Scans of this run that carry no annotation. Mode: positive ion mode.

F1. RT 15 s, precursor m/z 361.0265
[328.1034, 157]
[274.0875, 75]
[245.0822, 69]
[244.0780, 999]
[203.0511, 73]
[202.0674, 118]
[201.0603, 104]
[187.0559, 160]
[185.0284, 79]
[162.0754, 354]
[144.0648, 102]
[143.0308, 703]
[127.0374, 69]
[104.9913, 99]

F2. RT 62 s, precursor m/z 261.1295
[261.1301, 999]
[217.0745, 60]
[199.0637, 136]
[181.0533, 140]
[180.0948, 43]
[171.0854, 263]
[162.0826, 76]
[143.1059, 48]
[137.0267, 30]
[126.9862, 33]
[125.0956, 82]
[118.0433, 41]
[107.0848, 63]
[91.0282, 39]

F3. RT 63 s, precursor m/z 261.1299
[261.1302, 999]
[217.0761, 94]
[199.0632, 200]
[181.0535, 277]
[180.0888, 169]
[171.0854, 365]
[162.0798, 244]
[155.0377, 53]
[144.0626, 79]
[126.0506, 56]
[125.0964, 87]
[123.0108, 56]
[118.0473, 87]
[109.0407, 63]

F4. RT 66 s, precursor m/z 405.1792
[341.1637, 50]
[263.0776, 131]
[246.0737, 83]
[245.0699, 999]
[228.0619, 47]
[227.0587, 379]
[219.0725, 36]
[217.0742, 573]
[203.0591, 38]
[200.0654, 66]
[199.0639, 969]
[182.0545, 60]
[181.0533, 631]
[175.0330, 50]

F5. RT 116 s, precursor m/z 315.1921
[315.1884, 170]
[297.1796, 45]
[279.1728, 62]
[261.1583, 80]
[237.1605, 89]
[226.9572, 30]
[219.1505, 33]
[177.1403, 40]
[150.0642, 100]
[149.0596, 999]
[105.0337, 392]

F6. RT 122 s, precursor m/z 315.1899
[315.1900, 221]
[297.1808, 88]
[279.1670, 160]
[267.1683, 28]
[261.1578, 51]
[237.1597, 119]
[233.1636, 40]
[230.8933, 34]
[219.1447, 61]
[177.1372, 55]
[150.0621, 48]
[149.0594, 999]
[105.0330, 412]

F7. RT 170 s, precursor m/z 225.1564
[225.1585, 210]
[208.1526, 86]
[207.1485, 999]
[180.1568, 38]
[179.1536, 275]
[165.1400, 21]
[123.0912, 28]
[110.0822, 25]
[109.0753, 131]
[96.0676, 199]
[95.0599, 96]

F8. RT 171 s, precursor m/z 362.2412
[362.2422, 999]
[360.2373, 26]
[260.1541, 22]
[199.0639, 25]
[146.1177, 157]
[123.1152, 26]
[115.0382, 24]
[105.0318, 28]
[84.0797, 39]
[81.0699, 26]

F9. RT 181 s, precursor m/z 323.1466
[323.1453, 999]
[321.1829, 49]
[321.1309, 139]
[309.2218, 59]
[307.1951, 82]
[305.1343, 176]
[289.1891, 59]
[265.0627, 59]
[262.1368, 49]
[259.1462, 57]
[239.1224, 64]
[204.1359, 56]
[178.1085, 49]
[129.0704, 56]

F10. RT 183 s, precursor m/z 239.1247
[239.1249, 999]
[221.1167, 92]
[220.1308, 48]
[207.1006, 99]
[179.0679, 114]
[175.0049, 54]
[165.1384, 50]
[162.0921, 55]
[151.1215, 80]
[135.0435, 342]
[109.0536, 90]
[105.0322, 80]
[89.0389, 50]
[79.0531, 54]

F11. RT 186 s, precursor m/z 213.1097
[211.1427, 56]
[195.0318, 83]
[193.1327, 244]
[165.1360, 63]
[157.0168, 51]
[153.0241, 38]
[152.1248, 85]
[151.1223, 999]
[151.0058, 35]
[139.0058, 74]
[120.9964, 27]
[105.0333, 56]
[95.0590, 121]
[94.0519, 39]

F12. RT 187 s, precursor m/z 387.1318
[385.2264, 70]
[385.1814, 39]
[249.0633, 140]
[232.0574, 43]
[231.0531, 667]
[214.0454, 77]
[213.1104, 52]
[213.0427, 999]
[196.0363, 86]
[195.0329, 484]
[177.0207, 50]
[157.0189, 48]
[153.0222, 48]
[139.0063, 41]

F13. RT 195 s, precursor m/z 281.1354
[281.1354, 999]
[265.1913, 65]
[265.1446, 157]
[217.1303, 54]
[205.1282, 64]
[167.0801, 57]
[165.0885, 420]
[163.1232, 65]
[161.0946, 55]
[149.0690, 112]
[147.0904, 51]
[139.0363, 205]
[107.0491, 70]
[99.0446, 51]

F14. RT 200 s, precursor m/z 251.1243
[251.1248, 999]
[249.1104, 306]
[204.0787, 235]
[203.0674, 229]
[187.0737, 281]
[171.0794, 233]
[170.0719, 211]
[159.0780, 401]
[157.0638, 323]
[141.0722, 256]
[131.0818, 218]
[129.0676, 377]
[128.0611, 283]
[105.0703, 209]

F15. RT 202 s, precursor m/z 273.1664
[273.1666, 999]
[259.1241, 67]
[230.0798, 47]
[185.0956, 34]
[174.0881, 32]
[151.0872, 41]
[147.1153, 40]
[119.0872, 40]
[109.0637, 33]
[98.9790, 37]
[91.0528, 180]
[69.0330, 31]

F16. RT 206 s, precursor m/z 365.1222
[365.1214, 999]
[363.1684, 56]
[351.2169, 56]
[349.2061, 72]
[349.1643, 59]
[277.0640, 62]
[178.0817, 32]
[171.0371, 36]
[163.0778, 36]
[141.0470, 29]
[137.0587, 109]
[129.0514, 44]
[125.0939, 31]
[105.0692, 32]

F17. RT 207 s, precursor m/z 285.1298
[285.1289, 999]
[283.1499, 50]
[265.1863, 62]
[265.1410, 50]
[257.1019, 70]
[227.0577, 72]
[213.0687, 47]
[209.0468, 89]
[189.0419, 48]
[153.0195, 62]
[127.0056, 61]
[114.0929, 50]
[105.0336, 179]
[93.0697, 42]

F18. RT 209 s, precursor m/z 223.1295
[223.1295, 999]
[207.1428, 68]
[185.0442, 67]
[179.0008, 105]
[165.1375, 101]
[160.9913, 73]
[151.1150, 60]
[135.0971, 64]
[133.1030, 53]
[133.0540, 53]
[119.0856, 100]
[109.1009, 88]
[105.0320, 69]
[91.0537, 70]

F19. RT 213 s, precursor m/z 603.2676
[433.1720, 23]
[417.1662, 36]
[416.1661, 216]
[415.1624, 999]
[263.0794, 188]
[246.0722, 40]
[245.0689, 380]
[228.0614, 46]
[227.0583, 412]

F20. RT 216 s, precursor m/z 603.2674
[601.2823, 183]
[600.3220, 91]
[416.1681, 224]
[415.1614, 695]
[337.1022, 108]
[323.1478, 127]
[321.1689, 104]
[308.1548, 224]
[307.1505, 999]
[305.1357, 222]
[291.1205, 157]
[263.0784, 292]
[245.0676, 355]
[227.0576, 482]

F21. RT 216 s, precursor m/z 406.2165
[406.2153, 999]
[403.7100, 33]
[403.2039, 21]
[392.2212, 17]
[391.2085, 64]
[389.1978, 31]
[309.1734, 17]
[233.0656, 28]
[207.0559, 18]
[149.0914, 17]
[148.0713, 17]
[133.0883, 17]
[125.0937, 16]
[89.0598, 26]

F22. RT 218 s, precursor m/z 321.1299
[321.1299, 999]
[319.2058, 27]
[319.1489, 264]
[319.1146, 39]
[303.1808, 27]
[302.1731, 33]
[273.1530, 36]
[264.1914, 43]
[260.1643, 26]
[241.0451, 31]
[181.1212, 34]
[151.0754, 32]
[137.0576, 29]
[93.0725, 29]

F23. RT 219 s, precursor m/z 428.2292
[428.2291, 999]
[426.2217, 28]
[425.7191, 31]
[425.2213, 32]
[409.2327, 8]
[403.2058, 13]
[277.0955, 9]
[233.0693, 16]
[231.0892, 8]
[189.0452, 14]
[177.1092, 14]
[166.0944, 7]
[133.0841, 8]
[89.0585, 14]

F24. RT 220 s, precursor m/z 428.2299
[428.2282, 999]
[426.2306, 18]
[425.7235, 54]
[425.2502, 46]
[425.2190, 42]
[409.2693, 19]
[233.0752, 18]
[225.1456, 60]
[207.1008, 17]
[191.1042, 21]
[189.0450, 27]
[163.0725, 30]
[133.0853, 17]
[97.0654, 24]

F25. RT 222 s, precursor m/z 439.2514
[437.2492, 672]
[233.0782, 236]
[226.1507, 145]
[225.1455, 538]
[221.1374, 103]
[182.0502, 116]
[181.0488, 150]
[178.1116, 106]
[177.1112, 412]
[144.0755, 220]
[134.0920, 136]
[133.0859, 974]
[122.0631, 114]
[89.0591, 999]

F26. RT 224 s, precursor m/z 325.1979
[325.1982, 999]
[323.1825, 94]
[251.0758, 118]
[230.0693, 107]
[222.0798, 150]
[207.0496, 81]
[191.0744, 141]
[189.0394, 100]
[179.0010, 98]
[163.0251, 82]
[160.9902, 83]
[149.0586, 87]
[147.0486, 75]
[105.0330, 449]

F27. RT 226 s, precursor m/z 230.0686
[215.0206, 75]
[197.0111, 294]
[184.0040, 48]
[179.0009, 599]
[165.9936, 85]
[161.9940, 68]
[160.9898, 999]
[149.0590, 250]
[147.9823, 145]
[145.0157, 111]
[117.0006, 46]
[105.0326, 750]
[100.9893, 72]
[77.0382, 105]

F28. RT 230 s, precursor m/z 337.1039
[337.1020, 209]
[335.1820, 999]
[335.1455, 82]
[321.2208, 65]
[319.2338, 63]
[279.1176, 63]
[251.1253, 80]
[237.1566, 72]
[235.0923, 70]
[221.0762, 220]
[197.0108, 67]
[179.0023, 56]
[177.1377, 71]
[119.0866, 66]

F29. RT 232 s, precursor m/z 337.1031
[337.1024, 132]
[335.1817, 999]
[321.2502, 24]
[319.2304, 22]
[319.1813, 23]
[295.1977, 22]
[215.1024, 26]
[181.0486, 108]
[160.9919, 55]
[134.0943, 22]
[119.0848, 21]
[81.0706, 30]

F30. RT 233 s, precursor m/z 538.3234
[536.2875, 200]
[535.2974, 250]
[333.0621, 999]
[277.1063, 102]
[249.1418, 136]
[233.0767, 236]
[183.1016, 71]
[177.1098, 141]
[151.0371, 203]
[146.0904, 119]
[133.0849, 385]
[124.0798, 94]
[102.0666, 88]
[89.0590, 251]

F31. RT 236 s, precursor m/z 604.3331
[604.3333, 999]
[602.3237, 8]
[601.8248, 8]
[601.3243, 15]
[337.1022, 7]
[277.1028, 10]
[177.1109, 7]
[144.0747, 9]

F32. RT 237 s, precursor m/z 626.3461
[626.3460, 999]
[624.3259, 9]
[624.0306, 118]
[623.3336, 30]
[623.0296, 426]
[622.0257, 13]
[559.0176, 17]
[542.0116, 17]
[541.0052, 50]
[540.0055, 12]
[478.9901, 16]
[181.0478, 10]
[177.1132, 9]
[133.0852, 11]

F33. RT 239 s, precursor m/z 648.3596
[648.3593, 999]
[645.3544, 16]
[437.2394, 10]
[435.2312, 9]
[433.2225, 14]
[367.2071, 7]
[363.1724, 8]
[337.1956, 9]
[337.1039, 25]
[305.1332, 16]
[188.1029, 9]
[177.1097, 10]
[144.0766, 7]
[133.0852, 31]

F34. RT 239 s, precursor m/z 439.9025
[439.9022, 77]
[438.2500, 398]
[437.8957, 106]
[437.2494, 999]
[271.0863, 68]
[243.0891, 208]
[237.1081, 312]
[233.0753, 314]
[231.0948, 207]
[225.0794, 235]
[179.0006, 74]
[177.1121, 74]
[133.0848, 156]
[89.0586, 76]

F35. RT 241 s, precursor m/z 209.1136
[167.0737, 39]
[150.0551, 36]
[149.0585, 541]
[133.1021, 61]
[106.0349, 74]
[105.0687, 63]
[105.0322, 999]
[98.0554, 38]
[95.0482, 49]
[93.0694, 54]
[79.0549, 63]
[77.0390, 154]

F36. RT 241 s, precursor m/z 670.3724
[670.3719, 999]
[668.3245, 24]
[667.3591, 67]
[666.8378, 19]
[353.1642, 23]
[349.1591, 19]
[249.1453, 23]
[221.1382, 33]
[177.1099, 72]
[151.0368, 19]
[146.0963, 29]
[133.0856, 96]
[102.0665, 48]
[89.0578, 79]

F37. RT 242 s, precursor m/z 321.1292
[321.1309, 999]
[319.2408, 98]
[319.1547, 184]
[319.1110, 84]
[305.2251, 88]
[305.1695, 118]
[304.1891, 99]
[254.1728, 198]
[157.0732, 89]
[124.0746, 95]
[105.0686, 181]
[105.0331, 129]
[100.9875, 88]
[93.0699, 84]

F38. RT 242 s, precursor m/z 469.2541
[467.2585, 999]
[466.2147, 90]
[451.2760, 113]
[449.2539, 105]
[437.2417, 85]
[309.1647, 195]
[261.1075, 81]
[251.1241, 142]
[207.1475, 124]
[177.1094, 84]
[133.0846, 232]
[125.0955, 80]
[124.0793, 117]
[89.0590, 173]

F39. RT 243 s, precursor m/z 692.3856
[692.3845, 999]
[690.3654, 26]
[690.3000, 26]
[689.3763, 32]
[381.1868, 26]
[365.1956, 45]
[351.2133, 42]
[351.1762, 39]
[349.1620, 29]
[177.1104, 56]
[134.0864, 31]
[133.0843, 98]
[124.0783, 26]
[89.0595, 52]

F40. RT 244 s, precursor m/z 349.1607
[349.1611, 999]
[347.1846, 113]
[347.1492, 43]
[333.2043, 42]
[332.1896, 53]
[221.1155, 39]
[153.0903, 102]
[149.0616, 52]
[147.0774, 45]
[145.1018, 45]
[135.0808, 86]
[133.0975, 35]
[99.0424, 59]
[95.0845, 46]

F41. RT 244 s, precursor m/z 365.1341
[363.1765, 999]
[349.2476, 205]
[349.1966, 504]
[347.1764, 175]
[291.1184, 174]
[249.1490, 163]
[249.1083, 494]
[219.0046, 321]
[195.0951, 190]
[167.0683, 164]
[166.0584, 178]
[149.0562, 211]
[109.0627, 329]
[99.0427, 183]

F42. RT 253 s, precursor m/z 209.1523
[203.0944, 69]
[201.0773, 39]
[185.0832, 144]
[167.0728, 111]
[152.1298, 60]
[149.0587, 404]
[115.0046, 71]
[110.9766, 48]
[109.0645, 41]
[105.0327, 999]
[93.0674, 51]
[77.0376, 100]

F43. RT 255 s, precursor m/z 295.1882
[295.1857, 999]
[293.1699, 217]
[277.2273, 226]
[209.1167, 161]
[191.0564, 189]
[163.1098, 127]
[149.0979, 90]
[133.0992, 105]
[127.1108, 90]
[125.0580, 247]
[121.0995, 89]
[119.0840, 124]
[97.0640, 90]
[93.0682, 106]

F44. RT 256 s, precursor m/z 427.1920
[427.1917, 999]
[425.3004, 37]
[425.2128, 328]
[424.2350, 48]
[351.2118, 40]
[265.1031, 39]
[249.0580, 27]
[227.0593, 35]
[209.0770, 122]
[167.0672, 36]
[163.1093, 27]
[163.0765, 39]
[109.0656, 42]
[108.0868, 28]

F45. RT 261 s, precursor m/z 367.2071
[367.2066, 999]
[365.2236, 178]
[365.1917, 334]
[365.1312, 159]
[351.2631, 110]
[349.2812, 62]
[305.1296, 75]
[251.1249, 111]
[243.1025, 69]
[193.0504, 106]
[155.1064, 62]
[149.0233, 79]
[137.0947, 66]
[121.0997, 65]

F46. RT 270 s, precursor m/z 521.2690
[284.1530, 161]
[283.1494, 999]
[262.1121, 113]
[261.1078, 706]

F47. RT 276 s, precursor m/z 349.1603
[349.1610, 999]
[347.1791, 200]
[347.1437, 133]
[331.1855, 80]
[329.2496, 80]
[267.1165, 260]
[209.0478, 105]
[182.0481, 82]
[181.0483, 318]
[151.1096, 89]
[149.0992, 81]
[149.0576, 168]
[137.0219, 385]
[95.0858, 95]

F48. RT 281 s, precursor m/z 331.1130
[331.1133, 999]
[316.2279, 64]
[255.0871, 51]
[227.0613, 85]
[199.0962, 42]
[177.1286, 51]
[175.1101, 55]
[166.1421, 45]
[165.1358, 182]
[149.0589, 80]
[145.0992, 49]
[121.1004, 64]
[105.0324, 51]
[81.0697, 41]

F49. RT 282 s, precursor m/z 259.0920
[259.0914, 999]
[245.0656, 66]
[227.0576, 88]
[209.0428, 86]
[191.0391, 69]
[163.0720, 52]
[160.9907, 49]
[137.0962, 56]
[125.0944, 66]
[119.0845, 51]
[117.0653, 48]
[105.0308, 49]
[95.0840, 58]
[81.0711, 51]

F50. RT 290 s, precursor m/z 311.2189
[309.1976, 115]
[249.1478, 209]
[235.0830, 151]
[217.0733, 260]
[206.1227, 139]
[205.1196, 999]
[199.0623, 256]
[187.1110, 214]
[181.0526, 336]
[165.0912, 96]
[149.0587, 281]
[134.0351, 98]
[125.0583, 97]
[105.0332, 167]

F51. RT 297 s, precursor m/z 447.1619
[445.3066, 135]
[445.2504, 59]
[328.1436, 32]
[327.1384, 281]
[261.1082, 53]
[229.0654, 152]
[193.0459, 28]
[163.0725, 44]
[150.0613, 104]
[150.0239, 49]
[149.0581, 999]
[149.0223, 288]
[121.0307, 29]
[105.0318, 247]

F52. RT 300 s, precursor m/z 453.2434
[453.2435, 999]
[451.3527, 46]
[451.3126, 59]
[451.2618, 287]
[450.2547, 53]
[267.1164, 85]
[265.1369, 118]
[245.1357, 44]
[243.1575, 57]
[211.0910, 59]
[209.1141, 174]
[171.1017, 58]
[125.0941, 44]
[123.0815, 38]

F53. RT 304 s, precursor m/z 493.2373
[493.2382, 999]
[491.2910, 98]
[491.2557, 112]
[490.2729, 25]
[391.2041, 21]
[371.1899, 18]
[353.1779, 26]
[309.1614, 17]
[305.1273, 24]
[249.1082, 77]
[163.0754, 18]
[135.1166, 18]
[125.0956, 20]
[107.0857, 25]

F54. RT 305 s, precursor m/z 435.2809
[433.2508, 532]
[418.2744, 85]
[417.2666, 104]
[355.2101, 71]
[337.2034, 83]
[335.1775, 64]
[249.1446, 83]
[245.0728, 85]
[140.0510, 102]
[139.0488, 999]
[125.0948, 106]
[121.0389, 202]
[109.0989, 89]
[97.0986, 70]

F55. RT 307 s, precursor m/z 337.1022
[337.1012, 436]
[335.1798, 999]
[319.2704, 74]
[317.2038, 78]
[237.2302, 48]
[224.1967, 47]
[171.0095, 62]
[105.0675, 70]
[83.0466, 67]

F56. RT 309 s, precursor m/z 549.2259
[549.2278, 999]
[547.3642, 320]
[547.2930, 183]
[546.3436, 89]
[490.2080, 197]
[489.2062, 626]
[430.1913, 76]
[429.1833, 291]
[369.1670, 150]
[337.0996, 151]
[309.1411, 82]
[227.1415, 146]
[169.0986, 90]
[143.0839, 71]

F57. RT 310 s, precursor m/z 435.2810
[433.2536, 470]
[432.2898, 47]
[417.2717, 78]
[355.2124, 70]
[265.1379, 46]
[233.1135, 45]
[233.0771, 62]
[163.0741, 45]
[141.1252, 55]
[140.0512, 77]
[139.0486, 999]
[123.1172, 71]
[121.0387, 199]
[93.0433, 53]

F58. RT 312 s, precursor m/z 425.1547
[425.1529, 999]
[423.2697, 113]
[423.2329, 155]
[422.2628, 81]
[422.2212, 49]
[405.2230, 47]
[382.3276, 44]
[233.0770, 53]
[165.0883, 61]
[163.1084, 45]
[125.0576, 49]
[109.0643, 49]
[105.0668, 46]
[95.0832, 48]

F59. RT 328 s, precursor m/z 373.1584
[373.1591, 546]
[371.2696, 101]
[269.2664, 189]
[268.2606, 999]
[245.1353, 52]
[211.2061, 48]
[187.1321, 37]
[125.0922, 32]
[97.1010, 60]
[91.0539, 27]
[83.0833, 27]

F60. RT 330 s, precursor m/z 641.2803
[641.2796, 967]
[639.3276, 95]
[472.1885, 100]
[471.1843, 253]
[454.1757, 246]
[453.1764, 999]
[397.1562, 103]
[301.0910, 103]
[283.0861, 100]
[263.0794, 92]
[245.0676, 189]
[228.1280, 85]
[227.1266, 671]
[227.0583, 232]

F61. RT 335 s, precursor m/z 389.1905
[389.1897, 999]
[234.0791, 127]
[233.0775, 563]
[219.0977, 61]
[171.0965, 70]
[163.0753, 66]
[149.0200, 95]
[125.0954, 91]
[109.1005, 104]
[105.0325, 98]
[81.0696, 63]

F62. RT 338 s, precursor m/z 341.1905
[341.1901, 999]
[339.1700, 42]
[285.1297, 179]
[269.1345, 122]
[164.0781, 33]
[163.0732, 176]
[119.0853, 42]
[105.0325, 159]
[95.0837, 42]

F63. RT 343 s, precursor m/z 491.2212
[476.1052, 133]
[475.1015, 466]
[389.0861, 43]
[372.0795, 42]
[371.0768, 184]
[335.0951, 106]
[334.0923, 999]
[267.0509, 64]
[249.0409, 86]
[178.9996, 71]
[160.9894, 115]
[150.0616, 63]
[149.0578, 621]
[105.0321, 371]

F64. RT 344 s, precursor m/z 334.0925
[267.0506, 34]
[249.0410, 58]
[215.0207, 42]
[197.0103, 151]
[178.9994, 272]
[161.9930, 31]
[160.9892, 411]
[150.0614, 104]
[149.0578, 999]
[106.0351, 56]
[105.0320, 725]
[77.0373, 35]

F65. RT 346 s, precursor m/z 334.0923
[267.0507, 40]
[249.0403, 70]
[215.0202, 54]
[197.0098, 146]
[180.0028, 22]
[178.9995, 282]
[161.9927, 38]
[160.9891, 425]
[150.0612, 89]
[149.0578, 999]
[106.0358, 53]
[105.0319, 753]
[77.0381, 26]

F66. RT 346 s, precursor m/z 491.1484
[476.1044, 162]
[475.1015, 591]
[389.0869, 57]
[371.0765, 246]
[335.0952, 104]
[334.0923, 999]
[267.0512, 95]
[249.0410, 117]
[197.0100, 63]
[178.9996, 112]
[160.9892, 180]
[150.0612, 82]
[149.0579, 846]
[105.0320, 558]

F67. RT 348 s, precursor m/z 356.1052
[337.2010, 24]
[249.0396, 29]
[197.0103, 28]
[178.9998, 33]
[160.9882, 107]
[150.0609, 61]
[149.0579, 999]
[145.0164, 23]
[106.0365, 35]
[105.0325, 506]

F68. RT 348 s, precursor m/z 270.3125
[270.3123, 999]
[187.2221, 43]
[186.2193, 307]
[184.2036, 31]
[102.1266, 26]

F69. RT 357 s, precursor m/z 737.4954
[737.4955, 999]
[735.4814, 10]
[735.4175, 21]
[735.3149, 18]
[734.4839, 6]
[734.3179, 27]
[675.2952, 6]
[674.2892, 19]
[423.2401, 8]
[423.1865, 9]
[421.2147, 9]
[421.1913, 8]
[337.1018, 18]
[303.1577, 8]

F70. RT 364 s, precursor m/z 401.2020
[399.3113, 78]
[380.3123, 44]
[337.0964, 37]
[311.1878, 75]
[297.2940, 263]
[296.2911, 999]
[178.9986, 38]
[160.9881, 63]
[149.0567, 40]
[105.0317, 51]
[95.0838, 35]

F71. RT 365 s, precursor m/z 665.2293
[663.4223, 522]
[662.3948, 42]
[357.1441, 61]
[353.1201, 58]
[352.1201, 287]
[351.1168, 999]
[339.1114, 20]
[338.1055, 185]
[337.1007, 936]
[335.2105, 20]
[335.1201, 29]

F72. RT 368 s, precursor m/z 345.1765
[345.1755, 999]
[290.1183, 73]
[289.1140, 590]
[249.0167, 18]
[234.0546, 14]
[233.0521, 140]
[216.0436, 23]
[215.0433, 101]
[164.0747, 13]
[163.0737, 61]
[158.9789, 24]
[105.0320, 86]

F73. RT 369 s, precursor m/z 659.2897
[657.3675, 34]
[347.2001, 25]
[346.1783, 205]
[345.1766, 999]
[338.1054, 44]
[337.1010, 176]
[289.1150, 72]
[215.0413, 21]

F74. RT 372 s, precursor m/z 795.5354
[795.5355, 999]
[793.4553, 25]
[792.9374, 6]
[792.4589, 13]
[792.4130, 7]
[408.1819, 6]
[407.1821, 8]
[337.0983, 5]
[227.1246, 7]

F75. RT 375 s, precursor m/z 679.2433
[676.8962, 36]
[676.3956, 51]
[367.1391, 21]
[366.1343, 163]
[365.1314, 641]
[339.1054, 26]
[338.1045, 173]
[337.1955, 39]
[337.1012, 999]
[335.2159, 24]
[163.0724, 21]

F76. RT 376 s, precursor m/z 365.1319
[365.1312, 999]
[243.0991, 5]
[243.0572, 5]
[225.0475, 6]
[197.0107, 10]
[178.9998, 13]
[163.0728, 29]
[160.9894, 38]
[106.0355, 23]
[105.0320, 128]
[77.0363, 6]

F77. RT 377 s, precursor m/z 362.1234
[215.0238, 37]
[197.0087, 121]
[178.9997, 188]
[164.0774, 31]
[163.0728, 419]
[161.9945, 28]
[160.9888, 318]
[106.0347, 81]
[105.0323, 999]
[77.0364, 22]

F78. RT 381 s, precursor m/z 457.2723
[457.2713, 999]
[455.3082, 13]
[455.1856, 42]
[454.1864, 92]
[369.1585, 92]
[353.1399, 13]
[352.1474, 13]
[351.1466, 110]
[334.1393, 20]
[333.1372, 133]
[313.1592, 25]
[172.9396, 35]
[154.9298, 114]
[136.9201, 280]

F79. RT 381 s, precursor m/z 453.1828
[453.1838, 999]
[451.2901, 92]
[451.2550, 52]
[450.2837, 78]
[430.1973, 35]
[412.1890, 42]
[369.1568, 112]
[351.1448, 158]
[333.1359, 181]
[331.1481, 63]
[190.9478, 40]
[172.9403, 102]
[154.9294, 111]
[136.9198, 365]

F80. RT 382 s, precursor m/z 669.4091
[667.3782, 173]
[667.0455, 162]
[666.7117, 144]
[666.4102, 116]
[451.2251, 94]
[373.1620, 115]
[372.1595, 211]
[371.1585, 999]
[365.1332, 369]
[339.1530, 142]
[337.2012, 308]
[319.1920, 299]
[144.0749, 108]
[89.0591, 116]

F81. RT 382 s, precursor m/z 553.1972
[553.1971, 999]
[551.6492, 45]
[551.5590, 23]
[551.3135, 112]
[550.3035, 15]
[431.1623, 49]
[388.2949, 12]
[361.1179, 13]
[334.0938, 52]
[333.0899, 364]
[233.0744, 37]
[149.0568, 35]
[133.0833, 20]
[106.0481, 40]

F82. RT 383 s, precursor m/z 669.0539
[669.0511, 999]
[667.3779, 52]
[667.0442, 56]
[666.7130, 62]
[451.2253, 24]
[407.1992, 21]
[371.1562, 21]
[366.1309, 25]
[365.1321, 41]
[327.2458, 61]
[247.2013, 22]
[177.1092, 26]
[133.0837, 35]
[89.0588, 29]

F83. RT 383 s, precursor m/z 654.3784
[654.3749, 999]
[652.7043, 62]
[652.3686, 82]
[652.0340, 95]
[365.1280, 59]
[247.2020, 28]
[177.1098, 42]
[166.0867, 26]
[144.0750, 33]
[133.0837, 64]
[124.0785, 22]
[121.0630, 32]
[102.0662, 26]
[89.0589, 24]

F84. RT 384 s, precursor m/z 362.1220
[243.0956, 107]
[215.0203, 33]
[197.0092, 89]
[178.9990, 176]
[164.0763, 54]
[163.0726, 479]
[160.9887, 286]
[106.0352, 73]
[105.0316, 999]
[77.0368, 25]

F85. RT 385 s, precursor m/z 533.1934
[521.1408, 105]
[504.1338, 241]
[503.1312, 832]
[399.1068, 287]
[382.0994, 79]
[381.0963, 390]
[362.1218, 497]
[301.1047, 225]
[178.9990, 95]
[164.0763, 114]
[163.0728, 999]
[160.9887, 158]
[106.0352, 75]
[105.0318, 869]

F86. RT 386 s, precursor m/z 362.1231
[243.0957, 165]
[215.0211, 35]
[197.0098, 87]
[178.9992, 207]
[164.0759, 46]
[163.0733, 453]
[161.9923, 26]
[160.9886, 362]
[106.0348, 77]
[105.0320, 999]
[77.0383, 22]

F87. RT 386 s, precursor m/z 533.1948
[521.1409, 80]
[504.1354, 315]
[503.1318, 990]
[399.1072, 307]
[382.0999, 100]
[381.0966, 371]
[362.1238, 574]
[301.1056, 317]
[178.9994, 114]
[164.0763, 147]
[163.0731, 999]
[160.9888, 146]
[149.0582, 88]
[105.0319, 851]

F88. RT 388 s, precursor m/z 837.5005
[837.4969, 999]
[835.9979, 7]
[835.4921, 25]
[834.9933, 38]
[834.4881, 38]
[365.1354, 10]
[291.2305, 16]
[247.2042, 13]
[177.1107, 17]
[165.0898, 7]
[133.0850, 33]
[124.0803, 7]
[121.0640, 7]
[89.0585, 16]

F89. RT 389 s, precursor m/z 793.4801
[793.4772, 999]
[791.4735, 13]
[790.9716, 28]
[790.4680, 24]
[455.2275, 6]
[365.1372, 6]
[291.2333, 10]
[247.2061, 14]
[177.1125, 13]
[133.0858, 29]
[124.0808, 8]
[121.0649, 6]
[102.0680, 6]
[89.0595, 17]

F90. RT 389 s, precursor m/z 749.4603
[749.4508, 999]
[747.4478, 10]
[746.9452, 18]
[746.4417, 23]
[291.2329, 17]
[247.2065, 17]
[177.1127, 18]
[165.0914, 8]
[155.0992, 7]
[133.0859, 39]
[124.0804, 10]
[121.0651, 10]
[102.0676, 9]
[89.0597, 23]

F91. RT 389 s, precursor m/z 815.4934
[815.4905, 999]
[813.4904, 13]
[812.9899, 15]
[812.4808, 17]
[749.9557, 9]
[749.4529, 12]
[639.3795, 7]
[291.2325, 10]
[247.2083, 8]
[177.1126, 14]
[165.0918, 8]
[133.0863, 17]
[124.0815, 8]
[89.0597, 9]

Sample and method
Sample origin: Homo sapiens
Instrument: maXis
Run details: method: C18 RP-UHPLC, positive, Bruker maXis Impact; treatment: before probiotic supplement; material: rectal swab; clinical group: pregnant
Project: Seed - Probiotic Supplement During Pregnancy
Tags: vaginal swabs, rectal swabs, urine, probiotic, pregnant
